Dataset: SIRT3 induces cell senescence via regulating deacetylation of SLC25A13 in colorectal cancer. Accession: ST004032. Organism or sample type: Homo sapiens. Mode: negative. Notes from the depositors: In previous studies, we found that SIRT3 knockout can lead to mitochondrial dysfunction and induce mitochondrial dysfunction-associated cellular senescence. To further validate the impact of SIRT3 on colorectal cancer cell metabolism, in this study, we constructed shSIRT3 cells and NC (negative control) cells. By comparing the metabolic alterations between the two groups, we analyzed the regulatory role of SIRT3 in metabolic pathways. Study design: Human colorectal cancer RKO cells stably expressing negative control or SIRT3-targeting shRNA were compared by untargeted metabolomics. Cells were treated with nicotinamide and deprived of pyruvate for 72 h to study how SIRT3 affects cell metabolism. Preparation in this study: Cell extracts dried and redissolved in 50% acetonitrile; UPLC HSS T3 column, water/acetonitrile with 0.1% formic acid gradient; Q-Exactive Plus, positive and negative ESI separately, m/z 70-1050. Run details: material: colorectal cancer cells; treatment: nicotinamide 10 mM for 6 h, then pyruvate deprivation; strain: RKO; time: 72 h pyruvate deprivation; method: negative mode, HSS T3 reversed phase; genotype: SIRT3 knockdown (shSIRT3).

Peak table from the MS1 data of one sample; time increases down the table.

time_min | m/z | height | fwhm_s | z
0.78 | 102.955 | 9.3e5 | 6 | -
0.79 | 308.915 | 2.0e6 | 4 | -
0.81 | 92.923 | 1.4e6 | 5 | -
0.81 | 238.862 | 1.3e6 | 4 | -
0.81 | 472.741 | 1.2e6 | 7 | -
0.81 | 364.807 | 1.2e6 | 3 | -
0.81 | 308.800 | 1.1e6 | 4 | -
0.81 | 250.842 | 1.0e6 | 3 | -
0.82 | 402.777 | 2.2e6 | 3 | -
0.82 | 414.803 | 2.1e6 | 3 | -
0.82 | 236.844 | 2.0e6 | 3 | -
0.82 | 172.940 | 2.0e6 | 3 | -
0.82 | 406.771 | 2.0e6 | 4 | -
0.82 | 234.847 | 1.9e6 | 3 | -
0.82 | 350.763 | 1.9e6 | 3 | -
0.82 | 296.820 | 1.7e6 | 5 | -
0.82 | 92.929 | 1.5e6 | 3 | -
0.82 | 480.724 | 1.3e6 | 3 | -
0.82 | 118.929 | 1.2e6 | 3 | -
0.82 | 232.896 | 1.2e6 | 3 | -
0.82 | 466.727 | 1.1e6 | 4 | -
0.82 | 414.734 | 9.4e5 | 3 | -
0.82 | 310.797 | 9.3e5 | 4 | -
0.82 | 524.686 | 8.7e5 | 4 | -
0.82 | 92.897 | 7.6e5 | 4 | -
0.84 | 450.708 | 2.2e6 | 4 | -
0.84 | 512.660 | 2.2e6 | 3 | -
0.84 | 510.663 | 2.0e6 | 3 | -
0.84 | 410.719 | 1.9e6 | 3 | -
0.84 | 340.781 | 1.9e6 | 3 | -
0.84 | 92.924 | 1.9e6 | 7 | -
0.84 | 572.615 | 1.8e6 | 3 | -
0.84 | 456.698 | 1.7e6 | 3 | -
0.84 | 468.677 | 1.7e6 | 3 | -
0.84 | 470.675 | 1.6e6 | 3 | -
0.84 | 354.758 | 1.6e6 | 3 | -
0.84 | 568.621 | 1.6e6 | 3 | -
0.84 | 412.716 | 1.4e6 | 3 | -
0.84 | 179.054 | 1.4e6 | 5 | -
0.84 | 161.992 | 1.4e6 | 3 | -
0.84 | 398.739 | 1.3e6 | 4 | -
0.84 | 396.790 | 1.2e6 | 5 | -
0.84 | 472.672 | 1.1e6 | 3 | -
0.84 | 526.637 | 1.0e6 | 3 | -
0.84 | 408.722 | 9.6e5 | 4 | -
0.84 | 528.633 | 8.8e5 | 3 | -
0.84 | 482.675 | 8.5e5 | 3 | -
0.84 | 524.661 | 6.6e5 | 4 | -
0.84 | 92.955 | 6.2e5 | 4 | -
0.84 | 356.775 | 5.2e5 | 3 | -
0.84 | 582.619 | 4.2e5 | 3 | -
0.85 | 578.560 | 2.2e6 | 3 | -
0.85 | 576.563 | 2.1e6 | 3 | -
0.85 | 528.654 | 1.9e6 | 4 | -
0.85 | 518.605 | 1.9e6 | 3 | -
0.85 | 526.657 | 1.8e6 | 4 | -
0.85 | 226.815 | 1.7e6 | 5 | -
0.85 | 574.566 | 1.7e6 | 3 | -
0.85 | 466.702 | 1.6e6 | 4 | -
0.85 | 340.735 | 1.4e6 | 4 | -
0.85 | 472.692 | 1.2e6 | 3 | -
0.85 | 404.685 | 1.2e6 | 3 | -
0.85 | 602.585 | 1.2e6 | 3 | -
0.85 | 508.667 | 1.1e6 | 4 | -
0.85 | 544.627 | 1.1e6 | 3 | -
0.85 | 274.791 | 1.1e6 | 4 | -
0.85 | 600.590 | 9.6e5 | 3 | -
0.85 | 166.859 | 9.5e5 | 8 | -
0.85 | 189.003 | 7.1e5 | 3 | -
0.85 | 332.750 | 6.9e5 | 3 | -
0.85 | 424.717 | 6.0e5 | 3 | -
0.85 | 346.878 | 4.4e5 | 3 | -
0.86 | 344.729 | 2.2e6 | 4 | -
0.86 | 382.720 | 2.0e6 | 3 | -
0.86 | 408.743 | 2.0e6 | 5 | -
0.86 | 460.646 | 1.9e6 | 3 | -
0.86 | 402.688 | 1.8e6 | 3 | -
0.86 | 458.649 | 1.8e6 | 3 | -
0.86 | 506.672 | 1.8e6 | 3 | -
0.86 | 346.774 | 1.7e6 | 5 | -
0.86 | 288.768 | 1.7e6 | 5 | -
0.86 | 404.732 | 1.7e6 | 5 | -
0.86 | 344.776 | 1.7e6 | 5 | -
0.86 | 516.608 | 1.6e6 | 3 | -
0.86 | 197.969 | 1.6e6 | 8 | -
0.86 | 462.643 | 1.6e6 | 3 | -
0.86 | 506.624 | 1.6e6 | 3 | -
0.86 | 400.691 | 1.6e6 | 3 | -
0.86 | 262.975 | 1.5e6 | 3 | -
0.86 | 288.815 | 1.4e6 | 12 | -
0.86 | 402.735 | 1.4e6 | 5 | -
0.86 | 224.818 | 1.3e6 | 4 | -
0.86 | 406.729 | 1.2e6 | 6 | -
0.86 | 181.964 | 1.1e6 | 6 | -
0.86 | 178.005 | 1.1e6 | 4 | -
0.86 | 346.726 | 1.1e6 | 3 | -
0.86 | 168.856 | 9.9e5 | 6 | -
0.86 | 272.006 | 9.5e5 | 6 | -
0.86 | 228.812 | 9.3e5 | 3 | -
0.86 | 191.984 | 9.1e5 | 3 | -
